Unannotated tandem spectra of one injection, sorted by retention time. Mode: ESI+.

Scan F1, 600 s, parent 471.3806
- 147.1149 | 28;
- 213.0844 | 16;
- 468.3169 | 21;
- 469.3281 | 32;
- 469.4092 | 21;
- 469.4570 | 25;
- 471.3810 | 999

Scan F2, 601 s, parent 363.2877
- 247.8532 | 11;
- 363.2871 | 999

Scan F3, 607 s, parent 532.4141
- 198.1280 | 47;
- 244.1338 | 139;
- 256.1357 | 107;
- 434.2450 | 68;
- 435.2521 | 206;
- 447.2183 | 152;
- 506.2324 | 56;
- 507.2717 | 241;
- 530.3895 | 39;
- 532.4140 | 999

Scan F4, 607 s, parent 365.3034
- 147.1134 | 33;
- 363.2862 | 999;
- 365.3008 | 650

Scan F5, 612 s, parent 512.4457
- 150.1274 | 92;
- 196.1341 | 132;
- 208.1336 | 155;
- 510.4340 | 98;
- 510.5566 | 185;
- 512.4453 | 999

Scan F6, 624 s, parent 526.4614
- 164.1441 | 145;
- 176.1437 | 79;
- 210.1491 | 119;
- 222.1472 | 110;
- 522.5905 | 53;
- 524.4577 | 42;
- 524.5989 | 88;
- 526.4609 | 999

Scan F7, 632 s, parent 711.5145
- 177.1143 | 67;
- 285.2435 | 66;
- 304.2612 | 64;
- 321.2480 | 73;
- 337.2355 | 667;
- 338.2363 | 143;
- 357.2778 | 77;
- 568.5290 | 54;
- 709.4939 | 79;
- 711.5155 | 999

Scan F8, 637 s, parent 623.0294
- 331.9578 | 393;
- 373.9551 | 524;
- 393.9687 | 628;
- 455.9823 | 819;
- 457.9826 | 426;
- 475.9925 | 344;
- 540.0075 | 437;
- 558.0421 | 557;
- 623.0355 | 999

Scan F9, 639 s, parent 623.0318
- 267.9384 | 344;
- 268.9872 | 314;
- 393.9678 | 262;
- 413.9730 | 524;
- 415.9681 | 567;
- 455.9973 | 291;
- 476.0011 | 337;
- 540.0044 | 999;
- 558.0110 | 337;
- 623.0315 | 698

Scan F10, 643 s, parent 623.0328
- 125.9924 | 205;
- 331.9543 | 246;
- 393.9699 | 425;
- 413.9726 | 202;
- 455.9888 | 271;
- 477.9837 | 269;
- 540.0069 | 487;
- 541.0061 | 207;
- 558.0225 | 264;
- 623.0301 | 999

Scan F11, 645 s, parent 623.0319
- 247.9350 | 475;
- 254.9541 | 379;
- 289.9411 | 285;
- 331.9540 | 273;
- 351.9612 | 317;
- 455.9901 | 344;
- 475.9978 | 558;
- 477.9869 | 466;
- 540.0056 | 880;
- 623.0308 | 999

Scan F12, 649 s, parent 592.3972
- 150.0667 | 128;
- 151.0761 | 748;
- 152.0806 | 185;
- 175.0774 | 102;
- 191.1058 | 151;
- 217.0871 | 122;
- 310.3080 | 91;
- 416.3624 | 999;
- 417.3705 | 339;
- 418.3723 | 175

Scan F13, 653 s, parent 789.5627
- 184.0742 | 50;
- 357.2803 | 115;
- 358.2821 | 126;
- 397.2693 | 77;
- 398.2744 | 35;
- 415.2829 | 97;
- 433.2867 | 41;
- 768.5865 | 51;
- 769.5840 | 46;
- 789.5643 | 999

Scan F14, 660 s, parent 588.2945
- 229.1337 | 29;
- 273.1243 | 79;
- 273.1580 | 37;
- 288.1474 | 242;
- 289.1491 | 39;
- 299.1389 | 43;
- 301.1556 | 999;
- 302.1579 | 170;
- 303.1614 | 23;
- 588.2944 | 309

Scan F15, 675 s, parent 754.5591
- 295.2341 | 56;
- 313.2711 | 142;
- 323.2526 | 54;
- 454.2930 | 138;
- 679.5261 | 95;
- 752.5592 | 75;
- 754.5593 | 999

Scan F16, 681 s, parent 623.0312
- 252.2661 | 418;
- 264.2681 | 999;
- 282.2802 | 416;
- 331.9553 | 296;
- 351.9571 | 260;
- 415.9620 | 262;
- 540.0078 | 349;
- 604.6022 | 927;
- 605.6015 | 663;
- 623.0345 | 835

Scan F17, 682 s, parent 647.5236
- 215.1788 | 134;
- 237.2212 | 129;
- 255.2331 | 380;
- 256.2338 | 171;
- 264.2694 | 339;
- 339.2678 | 128;
- 357.2780 | 999;
- 358.2816 | 226;
- 359.2846 | 134;
- 630.6140 | 210

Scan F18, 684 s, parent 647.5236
- 215.1794 | 91;
- 219.2103 | 91;
- 237.2209 | 83;
- 255.2312 | 298;
- 264.2686 | 168;
- 339.2664 | 88;
- 357.2795 | 999;
- 358.2808 | 220;
- 375.2893 | 126;
- 630.6182 | 135

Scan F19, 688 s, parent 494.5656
- 439.2765 | 50;
- 494.5658 | 999

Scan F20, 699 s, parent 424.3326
- 95.0843 | 71;
- 135.1199 | 80;
- 149.1333 | 71;
- 164.0829 | 173;
- 165.0910 | 999;
- 166.0944 | 97;
- 203.1073 | 146;
- 205.1219 | 156;
- 231.1371 | 119;
- 424.3312 | 474

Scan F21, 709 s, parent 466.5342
- 466.3773 | 40;
- 466.5354 | 999

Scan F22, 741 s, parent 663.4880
- 247.1765 | 68;
- 334.2329 | 92;
- 403.2581 | 88;
- 421.2682 | 82;
- 422.2737 | 79;
- 495.2681 | 94;
- 496.2713 | 153;
- 576.4614 | 146;
- 619.4278 | 79;
- 663.4907 | 999

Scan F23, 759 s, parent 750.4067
- 337.2720 | 56;
- 578.5048 | 95;
- 579.5130 | 64;
- 693.5548 | 125;
- 694.3500 | 100;
- 709.3790 | 999;
- 710.3810 | 565;
- 711.3773 | 622;
- 712.3843 | 259;
- 750.3990 | 70

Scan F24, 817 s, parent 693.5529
- 254.2435 | 60;
- 308.2969 | 90;
- 309.2921 | 82;
- 326.3057 | 168;
- 340.3245 | 126;
- 534.5259 | 76;
- 535.5242 | 104;
- 552.5328 | 999;
- 553.5381 | 471;
- 693.5479 | 527

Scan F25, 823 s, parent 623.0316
- 290.0014 | 282;
- 331.9554 | 478;
- 351.9577 | 313;
- 413.9841 | 417;
- 415.9737 | 282;
- 475.9931 | 264;
- 477.9968 | 420;
- 540.0088 | 999;
- 558.0201 | 380;
- 623.0287 | 876

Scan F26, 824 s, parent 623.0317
- 331.9495 | 320;
- 333.9502 | 316;
- 353.9561 | 298;
- 393.9658 | 658;
- 455.9920 | 476;
- 475.9948 | 572;
- 477.9880 | 512;
- 540.0052 | 999;
- 558.0094 | 348;
- 623.0317 | 824

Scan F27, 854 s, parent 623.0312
- 329.9550 | 256;
- 331.9528 | 282;
- 393.9692 | 418;
- 415.9698 | 245;
- 455.9862 | 305;
- 475.9885 | 427;
- 477.9874 | 379;
- 540.0054 | 693;
- 558.0182 | 423;
- 623.0306 | 999

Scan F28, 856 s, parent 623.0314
- 289.9401 | 269;
- 331.9559 | 252;
- 333.9505 | 248;
- 394.9704 | 269;
- 413.9728 | 266;
- 455.9897 | 392;
- 477.9908 | 832;
- 540.0050 | 999;
- 558.0166 | 320;
- 623.0311 | 746

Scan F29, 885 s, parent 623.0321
- 289.9427 | 359;
- 331.9532 | 334;
- 393.9687 | 665;
- 413.9775 | 361;
- 455.9868 | 472;
- 475.9904 | 359;
- 477.9874 | 619;
- 540.0035 | 999;
- 558.0146 | 687;
- 623.0291 | 981

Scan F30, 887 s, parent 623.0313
- 289.9459 | 266;
- 291.9322 | 246;
- 331.9541 | 292;
- 393.9692 | 354;
- 413.9809 | 313;
- 455.9842 | 333;
- 477.9914 | 335;
- 540.0027 | 999;
- 558.0146 | 455;
- 623.0309 | 865

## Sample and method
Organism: Homo sapiens
Mass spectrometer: maXis
Study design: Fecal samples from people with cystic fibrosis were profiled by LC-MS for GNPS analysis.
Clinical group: cystic fibrosis
Material: feces
Dataset: CF Fecal study
MassIVE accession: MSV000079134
